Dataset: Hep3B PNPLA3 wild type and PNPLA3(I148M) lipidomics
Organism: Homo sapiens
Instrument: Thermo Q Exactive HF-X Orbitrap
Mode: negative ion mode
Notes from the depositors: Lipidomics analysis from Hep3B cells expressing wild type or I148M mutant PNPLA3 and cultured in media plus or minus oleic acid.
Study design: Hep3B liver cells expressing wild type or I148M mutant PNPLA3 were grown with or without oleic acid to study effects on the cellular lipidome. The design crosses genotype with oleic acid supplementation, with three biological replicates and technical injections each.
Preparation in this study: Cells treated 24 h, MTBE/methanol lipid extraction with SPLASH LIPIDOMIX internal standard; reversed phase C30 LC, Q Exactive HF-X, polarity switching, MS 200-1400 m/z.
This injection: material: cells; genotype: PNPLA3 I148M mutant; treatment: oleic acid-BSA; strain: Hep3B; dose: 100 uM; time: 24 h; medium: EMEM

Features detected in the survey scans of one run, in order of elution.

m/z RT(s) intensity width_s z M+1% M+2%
726.509 650 3.4e5 6 1 50 20
325.184 650 2.5e5 9 - - -
797.532 650 2.5e5 8 1 71 -
264.934 650 2.5e5 10 - - -
531.350 650 2.3e5 7 1 35 -
455.410 650 2.1e5 9 1 33 -
485.273 650 1.9e5 5 - - -
553.337 650 1.6e5 7 - - -
226.966 650 1.2e5 7 - - -
267.010 650 1.1e5 9 - - -
702.587 650 1.0e5 10 - - -
736.495 650 8.7e4 9 - - -
764.605 650 8.4e4 9 - - -
480.355 650 8.2e4 7 - - -
378.919 650 7.1e4 4 - - -
297.243 650 6.7e4 9 - - -
701.497 650 5.9e4 5 - - -
475.360 650 2.4e5 6 1 34 -
734.535 650 2.1e5 5 1 36 -
850.624 650 1.7e5 12 - - -
606.511 650 1.4e5 9 - - -
709.481 650 1.3e5 6 - - -
242.176 650 1.2e5 8 - - -
339.200 650 1.2e5 10 - - -
545.346 650 1.0e5 9 - - -
204.041 650 6.6e4 7 - - -
902.592 650 6.5e4 6 - - -
886.507 650 6.4e4 7 - - -
271.228 650 5.5e4 10 - - -
756.407 650 5.3e4 4 - - -
204.956 650 5.0e4 7 - - -
830.599 651 1.7e5 7 1 55 -
736.585 651 1.2e5 12 - - -
715.613 651 9.6e4 10 - - -
737.579 651 8.8e4 10 - - -
1027.253 651 6.5e4 6 - - -
269.131 651 6.1e4 11 - - -
768.683 651 5.6e4 5 - - -
944.563 652 2.4e5 10 1 58 -
898.482 652 1.6e5 6 - - -
843.594 652 1.5e5 4 - - -
1468.036 652 1.3e5 7 1 101 -
832.503 652 1.1e5 8 - - -
1594.083 652 1.1e5 6 1 58 -
1583.106 652 9.3e4 6 - - -
699.616 652 9.3e4 12 - - -
1465.075 652 9.1e4 9 - - -
212.910 652 7.2e4 9 - - -
509.494 652 4.8e4 9 - - -
481.332 653 2.1e5 40 1 47 -
674.498 653 1.3e5 4 - - -
822.530 653 1.2e5 12 - - -
811.582 653 1.2e5 6 - - -
248.973 654 1.6e5 20 - - -
781.632 655 2.3e5 13 - - -
236.105 655 9.8e4 5 - - -
221.154 655 7.3e4 6 - - -
892.466 656 1.3e5 5 - - -
485.000 656 1.0e5 4 - - -
808.551 656 9.5e4 8 - - -
714.566 657 1.7e5 7 - - -
1552.038 657 1.7e5 5 1 106 49
842.574 657 7.0e4 6 - - -
659.466 658 2.5e5 16 1 44 -
735.497 658 1.8e5 10 - - -
925.502 658 1.5e5 8 - - -
239.092 658 7.0e4 4 - - -
662.477 658 2.3e5 8 1 40 -
1491.087 658 1.7e5 8 1 125 -
788.097 658 1.6e5 6 - - -
467.447 658 1.3e5 5 - - -
713.560 659 3.1e5 8 - - -
782.114 659 2.2e5 8 - - -
795.013 659 2.2e5 7 - - -
839.564 659 1.7e5 9 - - -
411.385 659 1.4e5 5 - - -
711.653 659 1.4e5 9 - - -
302.832 659 1.2e5 10 - - -
294.179 659 1.0e5 12 - - -
789.441 660 3.2e5 5 2 53 -
924.499 660 2.8e5 9 - - -
686.485 660 2.0e5 17 - - -
789.460 660 1.9e5 5 - - -
902.509 660 1.7e5 9 - - -
872.484 660 1.4e5 5 - - -
1589.058 660 1.3e5 10 - - -
1483.076 660 1.1e5 10 - - -
1518.106 660 1.1e5 8 - - -
840.536 660 1.0e5 7 - - -
1082.685 661 2.5e5 7 1 75 -
788.137 661 2.2e5 4 1 51 -
1600.032 661 1.4e5 4 1 137 -
859.533 662 2.9e5 4 - - -
838.560 662 2.6e5 11 - - -
1546.084 663 2.7e5 4 1 101 57
1570.082 663 2.3e5 6 1 95 53
1588.054 663 1.8e5 8 - - -
339.200 663 7.9e4 8 - - -
912.520 665 2.0e5 13 - - -
747.513 665 1.2e5 6 - - -
